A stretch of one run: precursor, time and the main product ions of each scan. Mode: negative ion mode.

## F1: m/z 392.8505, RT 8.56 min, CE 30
m/z        intensité
392.8481   0.108
293.8928   0.054
292.8929   0.101
274.8806   0.067
203.0864   0.485
202.0788   1.000
201.0709   0.058
116.9287   0.096
61.9884    0.259

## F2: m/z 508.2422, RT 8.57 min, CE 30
m/z        intensité
203.0863   0.559
202.1022   0.063
202.0788   1.000
201.0720   0.034
78.9593    0.033

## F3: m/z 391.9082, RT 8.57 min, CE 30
m/z        intensité
292.8932   0.157
274.8808   0.048
203.0862   0.516
202.0788   1.000
202.0554   0.058
201.0717   0.071
116.9286   0.049
61.9884    0.235

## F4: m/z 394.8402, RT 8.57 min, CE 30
m/z        intensité
394.8458   0.090
377.8949   0.060
376.8955   0.622
376.8421   0.067
274.8806   0.146
203.0861   0.542
202.0788   1.000
201.0712   0.037
61.9885    0.052

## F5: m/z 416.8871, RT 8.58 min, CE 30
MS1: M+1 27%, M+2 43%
m/z        intensité
416.8876   0.715
408.3315   0.031
407.8217   0.038
399.8298   0.038
398.8769   0.208
392.8504   0.057
372.8460   0.033
203.0860   0.500
202.0788   1.000
201.0705   0.074
152.9876   0.034
135.9457   0.032
96.9697    0.042
78.9590    0.104
61.9884    0.127

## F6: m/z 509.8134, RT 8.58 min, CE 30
m/z        intensité
457.8448   0.032
219.1763   0.030
203.0864   0.546
202.1020   0.061
202.0788   1.000
201.0714   0.045

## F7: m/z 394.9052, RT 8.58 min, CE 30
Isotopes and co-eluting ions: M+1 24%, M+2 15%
m/z        intensité
377.8947   0.178
376.8950   1.000
275.8812   0.030
274.8807   0.288
203.0861   0.150
202.0788   0.286
116.9291   0.030
78.9589    0.061
61.9883    0.074

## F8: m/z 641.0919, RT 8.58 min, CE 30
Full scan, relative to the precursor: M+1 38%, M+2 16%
m/z        intensité
606.5376   0.034
580.9468   0.031
203.0865   0.516
202.0788   1.000
201.0727   0.054
94.9973    0.058

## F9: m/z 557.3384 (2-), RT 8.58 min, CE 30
m/z        intensité
1100.1824  0.044
557.3351   0.356
538.8337   0.068
300.8754   0.038
219.0650   0.037
203.0863   0.503
202.0788   1.000
189.5748   0.033
180.8686   0.036
155.5570   0.033

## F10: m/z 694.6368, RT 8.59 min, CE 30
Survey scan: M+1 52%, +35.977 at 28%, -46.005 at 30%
m/z        intensité
694.6391   0.080
214.8988   0.034
203.0862   0.503
202.9787   0.032
202.0788   1.000

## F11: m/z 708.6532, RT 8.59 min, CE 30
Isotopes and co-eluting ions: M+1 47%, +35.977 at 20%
m/z        intensité
708.6509   0.676
679.6505   0.054
678.6393   0.195
671.7210   0.050
665.6346   0.046
660.6315   0.041
660.1903   0.042
658.6193   0.043
454.4300   0.052
436.4181   0.128
411.3864   0.117
410.4016   0.101
408.3857   0.081
393.3793   0.053
365.3811   0.104
337.3498   0.034
312.2917   0.043
284.2607   0.137
278.2558   0.039
253.2191   0.048
211.2070   0.039
203.0867   0.465
202.1016   0.064
202.0788   1.000
201.0712   0.044
193.2282   0.034
110.0375   0.045
78.9594    0.098

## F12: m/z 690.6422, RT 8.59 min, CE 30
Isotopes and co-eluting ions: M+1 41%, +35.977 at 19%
m/z        intensité
639.4941   0.032
337.3132   0.102
336.3266   0.032
314.6875   0.034
259.2002   0.035
203.0862   0.434
202.0788   1.000
202.0553   0.067
201.0713   0.082
168.0873   0.031
121.8671   0.033

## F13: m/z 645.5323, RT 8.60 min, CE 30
m/z        intensité
645.5282   0.148
628.5228   0.053
627.5189   0.216
591.1276   0.034
545.9327   0.034
203.0861   0.513
202.1022   0.068
202.0788   1.000
202.0551   0.067
201.0695   0.062
193.9017   0.035
94.0526    0.032
93.8863    0.036
83.0933    0.031

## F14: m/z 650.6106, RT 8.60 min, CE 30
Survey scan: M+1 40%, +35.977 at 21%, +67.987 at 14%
m/z        intensité
379.9734   0.039
203.0864   0.561
202.0788   1.000
201.0709   0.058
199.8099   0.041

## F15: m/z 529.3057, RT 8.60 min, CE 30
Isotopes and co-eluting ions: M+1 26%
m/z        intensité
529.3021   0.135
455.8998   0.034
270.8443   0.031
203.0864   0.431
202.1023   0.057
202.0788   1.000
202.0554   0.064
201.0724   0.071

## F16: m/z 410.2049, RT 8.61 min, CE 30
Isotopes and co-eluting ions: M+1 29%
m/z        intensité
232.0652   0.036
203.0859   0.496
202.1022   0.061
202.0788   1.000
201.0712   0.078
194.1301   0.031
171.9623   0.031
119.0172   0.053
61.9885    0.048

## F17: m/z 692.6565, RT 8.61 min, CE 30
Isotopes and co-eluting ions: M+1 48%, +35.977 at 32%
m/z        intensité
550.9119   0.033
420.4233   0.041
203.0861   0.521
202.0788   1.000
201.0715   0.066

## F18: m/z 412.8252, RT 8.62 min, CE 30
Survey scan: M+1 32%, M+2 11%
m/z        intensité
412.8236   1.000
395.8070   0.067
394.8158   0.131
314.8735   0.036
203.0863   0.529
202.1020   0.052
202.0788   0.863
201.0708   0.058
196.9954   0.049
135.9451   0.053
116.9283   0.072
78.9593    0.110
61.9883    0.199

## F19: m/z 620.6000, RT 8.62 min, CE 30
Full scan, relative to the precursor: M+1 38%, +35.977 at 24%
m/z        intensité
620.5954   0.036
392.3893   0.041
275.8498   0.032
203.0862   0.509
202.0788   1.000
201.0720   0.039

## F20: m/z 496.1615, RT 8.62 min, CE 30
m/z        intensité
203.0866   0.515
202.0788   1.000
201.0705   0.058
61.9884    0.140

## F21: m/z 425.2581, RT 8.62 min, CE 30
m/z        intensité
425.2567   0.527
398.9216   0.052
203.0864   0.575
202.0788   1.000
201.0671   0.040
98.0509    0.032
89.9483    0.034
61.9883    0.522

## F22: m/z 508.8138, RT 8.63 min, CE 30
m/z        intensité
508.8116   0.057
315.2807   0.033
221.8029   0.033
203.0861   0.539
202.0788   1.000
201.0715   0.055
61.9884    0.044

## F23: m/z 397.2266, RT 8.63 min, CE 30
m/z        intensité
397.2260   0.869
379.8956   0.035
378.8933   0.166
378.8371   0.062
354.8642   0.031
314.8723   0.034
276.8792   0.045
203.0864   0.198
202.0788   0.339
96.9600    0.041
78.9592    0.062
61.9884    1.000

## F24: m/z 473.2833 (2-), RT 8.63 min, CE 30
m/z        intensité
473.2820   0.355
203.0861   0.509
202.0788   1.000
201.0728   0.035

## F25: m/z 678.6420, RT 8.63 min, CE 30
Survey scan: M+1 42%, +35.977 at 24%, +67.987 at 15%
m/z        intensité
678.6362   0.055
648.6363   0.043
642.7614   0.033
203.0858   0.525
202.0788   1.000
201.0713   0.091

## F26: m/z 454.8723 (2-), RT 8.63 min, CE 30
m/z        intensité
436.8075   0.084
203.0864   0.460
202.1019   0.047
202.0788   1.000
201.0728   0.031

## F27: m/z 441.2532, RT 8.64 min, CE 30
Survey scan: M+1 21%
m/z        intensité
441.2542   1.000
414.8968   0.093
394.8602   0.037
358.9346   0.023
338.9144   0.025
268.1310   0.031
256.9619   0.048
203.0864   0.360
202.0788   0.727
202.0552   0.045
201.0709   0.026
119.0167   0.025
96.9604    0.049
78.9591    0.035
61.9883    0.198

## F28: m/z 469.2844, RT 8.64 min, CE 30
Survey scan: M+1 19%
m/z        intensité
469.2835   0.170
436.7512   0.030
370.8701   0.049
203.0865   0.460
202.0788   1.000
201.0715   0.073
61.9884    0.130

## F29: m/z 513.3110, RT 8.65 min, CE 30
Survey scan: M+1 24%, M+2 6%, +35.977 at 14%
m/z        intensité
513.3103   1.000
494.7700   0.026
340.2018   0.119
339.1997   0.592
203.0863   0.413
202.0788   0.799
172.9574   0.026
96.9606    0.031
78.9594    0.038
61.9885    0.087
57.0352    0.052

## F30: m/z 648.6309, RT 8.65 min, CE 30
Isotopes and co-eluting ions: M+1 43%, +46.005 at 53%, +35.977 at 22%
m/z        intensité
392.3895   0.063
203.0864   0.415
202.1021   0.053
202.0788   1.000
201.0708   0.059

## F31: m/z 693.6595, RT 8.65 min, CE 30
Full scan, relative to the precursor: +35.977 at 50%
m/z        intensité
203.0860   0.422
202.0788   1.000
201.0719   0.049
183.2212   0.030

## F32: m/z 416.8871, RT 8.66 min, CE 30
m/z        intensité
416.8890   0.040
304.7912   0.033
271.2917   0.031
203.0857   0.513
202.1021   0.054
202.0788   1.000
201.0715   0.054

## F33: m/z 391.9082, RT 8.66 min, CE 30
m/z        intensité
292.8928   0.130
274.8815   0.035
203.0863   0.513
202.0788   1.000
116.9289   0.034
61.9883    0.241
51.9079    0.030

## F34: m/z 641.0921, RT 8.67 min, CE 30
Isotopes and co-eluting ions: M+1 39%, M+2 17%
m/z        intensité
622.8178   0.042
387.2778   0.041
387.0401   0.038
367.0308   0.064
339.2012   0.035
307.0111   0.044
306.9727   0.032
283.2643   0.106
203.0863   0.502
202.0788   1.000
201.0716   0.057
175.0208   0.046
173.0247   0.152
155.0148   0.080
105.0181   0.032
96.9925    0.054
94.9970    0.359
78.9590    0.038

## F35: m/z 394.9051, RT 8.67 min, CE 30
m/z        intensité
377.8967   0.039
376.8969   0.292
376.8500   0.045
339.1487   0.034
321.8363   0.033
284.6991   0.032
274.8819   0.061
203.0867   0.587
202.0788   1.000
61.9887    0.046

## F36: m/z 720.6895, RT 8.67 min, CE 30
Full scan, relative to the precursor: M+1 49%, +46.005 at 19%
m/z        intensité
203.0860   0.480
202.1016   0.041
202.0788   1.000
201.0726   0.040
131.0229   0.031
116.8590   0.033

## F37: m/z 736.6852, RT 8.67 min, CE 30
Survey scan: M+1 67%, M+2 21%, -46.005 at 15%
m/z        intensité
736.6855   0.033
203.0857   0.497
202.1018   0.055
202.0788   1.000
202.0552   0.054
201.0712   0.063

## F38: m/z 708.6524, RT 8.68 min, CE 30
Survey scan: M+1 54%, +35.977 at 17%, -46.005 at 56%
m/z        intensité
708.6530   0.422
691.6635   0.035
690.6844   0.039
678.6516   0.131
677.6635   0.044
673.2412   0.035
672.6642   0.046
666.6435   0.042
664.6311   0.040
660.6445   0.048
658.6263   0.041
454.4285   0.055
437.4223   0.052
436.4191   0.136
424.4120   0.039
422.4028   0.040
411.3882   0.089
410.4040   0.103
408.3816   0.046
381.3820   0.036
365.3795   0.077
284.2614   0.098
279.2353   0.043
253.2204   0.038
203.0859   0.468
202.0788   1.000
201.0702   0.052
78.9595    0.067

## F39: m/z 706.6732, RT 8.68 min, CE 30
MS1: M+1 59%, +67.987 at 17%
m/z        intensité
706.6735   0.049
541.8044   0.033
229.0629   0.030
203.0858   0.441
202.1017   0.045
202.0788   1.000
126.0569   0.032

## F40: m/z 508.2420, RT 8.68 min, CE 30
m/z        intensité
440.0680   0.033
327.9683   0.030
203.0867   0.584
202.0788   1.000
201.0698   0.063
121.9229   0.032
61.9884    0.035
55.9284    0.031

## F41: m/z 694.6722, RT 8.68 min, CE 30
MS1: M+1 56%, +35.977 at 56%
m/z        intensité
676.7177   0.066
664.6437   0.069
663.6493   0.057
658.7275   0.064
645.6537   0.045
475.9623   0.039
450.4311   0.099
438.4287   0.163
436.4160   0.076
422.4010   0.111
421.4262   0.043
410.3973   0.119
408.3851   0.043
396.3903   0.042
395.3966   0.046
392.3875   0.054
295.2657   0.039
267.2327   0.078
237.2259   0.034
203.0862   0.476
202.0788   1.000
146.1626   0.042
78.9589    0.058

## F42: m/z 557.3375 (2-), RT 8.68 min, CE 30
m/z        intensité
634.5446   0.038
557.3322   0.243
538.7750   0.031
328.0255   0.033
203.0866   0.493
202.1013   0.055
202.0788   1.000
201.0704   0.057
175.4395   0.032
162.4921   0.031

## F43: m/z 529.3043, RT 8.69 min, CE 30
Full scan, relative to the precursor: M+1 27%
m/z        intensité
529.3036   0.170
306.9057   0.034
291.0864   0.031
203.0865   0.457
202.0788   1.000
202.0554   0.061
201.0737   0.031

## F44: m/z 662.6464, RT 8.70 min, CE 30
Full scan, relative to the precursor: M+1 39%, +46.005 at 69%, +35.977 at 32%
m/z        intensité
477.2332   0.033
203.0860   0.559
202.0788   1.000
201.0711   0.043

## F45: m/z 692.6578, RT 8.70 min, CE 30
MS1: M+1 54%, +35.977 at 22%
m/z        intensité
692.6547   0.588
675.6575   0.044
663.6395   0.071
662.6450   0.282
656.6938   0.077
648.1350   0.047
645.6335   0.056
644.6325   0.175
436.4154   0.209
421.4259   0.045
420.4200   0.256
411.3869   0.047
408.3863   0.129
395.3925   0.061
394.4037   0.091
392.3923   0.088
366.3784   0.046
365.3770   0.069
337.3480   0.046
325.1846   0.050
284.2611   0.047
253.2175   0.082
235.2067   0.059
203.0860   0.468
202.0788   1.000
201.0705   0.068
110.0374   0.043
78.9593    0.066

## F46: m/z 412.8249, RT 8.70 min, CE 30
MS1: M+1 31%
m/z        intensité
412.8250   0.052
203.0855   0.473
202.0788   1.000
202.0553   0.066
201.0710   0.084
61.9887    0.044

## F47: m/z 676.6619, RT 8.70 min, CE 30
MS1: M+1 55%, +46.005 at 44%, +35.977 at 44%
m/z        intensité
519.3917   0.035
420.4202   0.074
313.8697   0.032
274.0844   0.034
203.0859   0.583
202.0788   1.000
134.0170   0.032

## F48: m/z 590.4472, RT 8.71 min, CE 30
m/z        intensité
590.4484   0.110
556.3856   0.031
339.1992   0.059
203.0863   0.526
202.1021   0.064
202.0788   1.000
201.0721   0.034
66.0422    0.031

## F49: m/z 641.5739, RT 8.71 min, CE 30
m/z        intensité
641.5726   0.109
380.7944   0.031
203.0858   0.456
202.0788   1.000
201.0701   0.040
193.8485   0.031
94.9968    0.063

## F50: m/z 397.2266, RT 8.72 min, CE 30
m/z        intensité
397.2262   0.741
378.8932   0.092
378.8371   0.052
354.8662   0.037
203.0861   0.173
202.0788   0.330
96.9601    0.036
78.9594    0.052
61.9883    1.000

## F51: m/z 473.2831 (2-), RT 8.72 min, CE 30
m/z        intensité
473.2823   0.414
256.9580   0.031
203.0858   0.517
202.0788   1.000
202.0553   0.051
201.0732   0.041
140.9366   0.030
109.6343   0.043
106.9925   0.033

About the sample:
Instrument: Thermo Orbitrap Exploris 120
Preparation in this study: Cells scraped in cold 80% methanol, sonicated, dried under nitrogen, reconstituted; HILIC (BEH Amide) negative-mode Orbitrap Exploris 120, m/z 70-1050, MS2 HCD; pooled QC injected every 10 runs.
Run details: run type: pooled QC; material: Tumor cells; chromatography: HILIC; ACQUITY UPLC BEH Amide (150 x 2.1 mm, 1.7 μm)
Data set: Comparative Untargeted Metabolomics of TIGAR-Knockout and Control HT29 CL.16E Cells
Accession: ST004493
